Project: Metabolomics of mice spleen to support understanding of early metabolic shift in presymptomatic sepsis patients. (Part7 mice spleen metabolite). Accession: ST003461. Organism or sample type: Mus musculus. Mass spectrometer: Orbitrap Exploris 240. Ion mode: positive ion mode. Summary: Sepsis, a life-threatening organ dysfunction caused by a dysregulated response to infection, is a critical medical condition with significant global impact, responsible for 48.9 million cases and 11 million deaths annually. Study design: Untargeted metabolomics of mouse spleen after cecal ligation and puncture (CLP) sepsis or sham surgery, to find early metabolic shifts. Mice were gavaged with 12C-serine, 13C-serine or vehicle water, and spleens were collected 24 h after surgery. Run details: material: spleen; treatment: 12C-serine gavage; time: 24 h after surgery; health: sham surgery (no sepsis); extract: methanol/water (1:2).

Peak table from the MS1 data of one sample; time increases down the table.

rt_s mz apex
344 406.274 5.4e5
344 562.315 4.9e5
344 972.812 4.8e5
344 972.560 3.8e5
344 648.709 3.8e5
344 475.746 3.4e5
344 212.092 3.4e5
344 486.733 3.2e5
345 286.176 3.0e6
345 340.198 2.2e6
345 384.772 1.4e6
345 654.029 7.2e5
345 443.019 6.7e5
345 317.161 6.1e5
345 373.281 6.0e5
345 630.350 5.4e5
345 652.709 5.4e5
345 308.158 4.9e5
345 346.197 3.5e5
345 456.761 3.5e5
346 442.267 2.8e6
346 607.327 2.7e6
346 883.527 2.6e6
346 442.518 2.5e6
346 596.681 1.8e6
346 582.299 1.3e6
346 804.256 8.8e5
346 606.991 8.7e5
346 810.443 7.2e5
346 614.654 6.3e5
346 802.461 4.9e5
346 647.836 4.7e5
346 802.862 4.5e5
346 810.843 4.0e5
346 485.236 4.0e5
346 810.242 4.0e5
346 425.222 3.6e5
346 88.076 3.3e5
346 88.874 3.3e5
346 256.850 3.2e5
346 456.293 3.1e5
346 455.747 3.0e5
346 788.048 2.9e5
346 281.149 2.6e6
346 666.550 1.1e6
346 162.076 9.5e5
346 804.054 9.4e5
346 788.450 8.1e5
346 275.124 7.5e5
346 788.250 7.2e5
346 803.854 7.1e5
346 810.643 6.7e5
346 804.456 6.1e5
346 666.384 5.9e5
346 788.650 5.6e5
346 466.751 5.5e5
346 495.267 4.6e5
346 360.870 4.6e5
347 595.325 3.0e6
347 283.126 7.9e5
347 412.219 7.4e5
347 567.293 6.1e5
347 301.116 4.1e5
347 401.287 3.5e5
348 282.142 1.7e6
348 242.100 1.2e6
348 360.213 5.3e5
348 373.208 4.7e5
348 393.225 3.7e5
348 614.944 3.2e5
348 487.275 3.2e5
348 612.820 3.1e5
348 259.105 2.7e6
348 473.240 2.5e6
348 333.156 7.6e5
348 269.160 4.5e5
348 352.187 3.0e5
348 482.764 2.9e5
349 404.229 1.3e6
349 460.751 7.5e5
349 379.197 6.4e5
349 927.043 4.6e5
349 810.789 3.8e5
349 373.256 3.5e5
349 625.691 3.4e5
350 265.122 2.9e6
350 136.076 1.7e6
350 400.198 9.9e5
350 218.079 8.6e5
350 137.060 8.2e5
350 464.025 6.0e5
350 636.338 5.5e5
350 288.192 5.5e5
350 104.053 4.2e5
350 666.115 4.1e5
350 544.235 3.2e5
350 782.453 2.7e6
350 782.252 2.1e6
350 782.653 1.9e6
350 404.193 1.6e6
350 143.118 1.5e6
350 782.854 1.3e6
350 297.144 1.2e6
350 782.052 9.9e5
350 211.105 6.7e5
350 705.392 4.4e5
350 460.026 4.3e5
350 171.113 4.0e5
350 652.855 3.3e5
350 414.253 3.1e5
351 247.129 2.0e6
351 468.275 7.7e5
351 919.045 5.1e5
351 398.228 3.9e5
351 413.238 3.7e5
352 425.239 1.7e6
352 308.158 9.8e5
352 204.136 9.5e5
352 245.089 9.0e5
352 802.663 8.9e5
352 595.344 8.6e5
352 391.255 7.1e5
352 802.863 6.4e5
352 802.462 5.5e5
352 853.161 5.3e5
352 886.844 5.1e5
352 510.290 4.6e5
352 545.953 4.5e5
352 300.155 4.2e5
352 803.064 3.7e5
352 802.260 3.5e5
352 526.964 3.1e5
352 384.717 3.0e5
352 642.043 2.3e6
352 185.128 2.1e6
352 661.321 2.0e6
352 274.176 8.8e5
352 241.095 8.2e5
352 303.064 8.1e5
352 459.190 7.1e5
352 401.287 5.8e5
352 104.071 5.4e5
352 320.164 5.2e5
352 660.315 4.9e5
352 655.687 4.3e5
352 590.119 3.3e5
352 737.397 3.1e5
352 373.244 3.0e5
353 435.281 1.0e6
353 655.465 4.3e5
353 737.273 3.7e5
353 581.303 3.1e5
353 255.131 2.2e6
353 306.145 1.6e6
353 384.772 1.5e6
353 531.775 6.9e5
353 215.139 6.0e5
353 502.257 5.7e5
353 290.171 5.5e5
353 451.732 3.8e5
353 256.850 3.7e5
353 689.918 3.4e5
354 547.809 1.0e6
354 381.211 6.5e5
354 300.192 3.3e5
354 544.322 3.0e5
355 660.208 3.0e6
355 792.650 2.1e6
355 791.848 1.7e6
355 281.099 1.7e6
355 320.124 8.6e5
355 594.026 8.5e5
355 333.192 8.0e5
355 734.743 7.7e5
355 730.386 5.6e5
355 318.202 4.7e5
355 393.212 4.0e5
355 669.363 3.9e5
355 269.159 3.3e5
355 796.446 3.2e5
355 550.318 3.1e5
355 373.281 2.1e6
355 660.710 1.7e6
355 660.041 1.6e6
355 253.128 6.4e5
355 330.179 6.1e5
355 474.267 4.1e5
355 662.377 4.1e5
355 665.723 3.4e5
355 436.237 3.4e5
355 750.407 2.9e5
356 439.225 1.8e6
356 795.052 1.0e6
356 794.852 8.2e5
356 662.544 7.7e5
356 345.145 7.4e5
356 276.180 6.5e5
356 795.252 6.5e5
356 481.743 6.1e5
356 304.187 5.7e5
